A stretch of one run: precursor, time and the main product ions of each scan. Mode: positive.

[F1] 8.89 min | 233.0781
188.924   5 / 233.075   100

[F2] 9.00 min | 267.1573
155.011   100

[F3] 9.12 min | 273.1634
138.056   12 / 206.891   13 / 215.021   14 / 215.124   13 / 244.849   12 / 271.160   10 / 271.191   8 / 273.162   100

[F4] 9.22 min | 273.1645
80.949   14 / 93.072   14 / 228.121   10 / 273.167   100

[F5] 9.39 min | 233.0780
189.049   3 / 233.079   100

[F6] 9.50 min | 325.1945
158.950   45 / 211.077   8 / 277.017   15 / 277.147   6 / 280.183   12 / 308.190   17 / 323.135   15 / 325.197   100

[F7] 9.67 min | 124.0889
123.973   8 / 124.088   100

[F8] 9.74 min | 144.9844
103.946   5 / 103.966   5 / 121.943   9 / 121.970   77 / 144.985   100

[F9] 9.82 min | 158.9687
90.961   33 / 90.978   100

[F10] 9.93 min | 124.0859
123.096   4 / 123.937   3 / 123.966   18 / 124.087   100 / 124.123   1

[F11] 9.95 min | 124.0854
123.089   6 / 123.931   2 / 123.963   11 / 124.041   3 / 124.086   100

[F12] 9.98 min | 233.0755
155.997   6 / 162.919   7 / 176.943   5 / 179.141   1 / 202.901   4 / 209.948   2 / 215.002   6 / 215.021   8 / 221.080   12 / 222.941   7 / 228.922   4 / 233.079   100

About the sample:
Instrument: maXis
Run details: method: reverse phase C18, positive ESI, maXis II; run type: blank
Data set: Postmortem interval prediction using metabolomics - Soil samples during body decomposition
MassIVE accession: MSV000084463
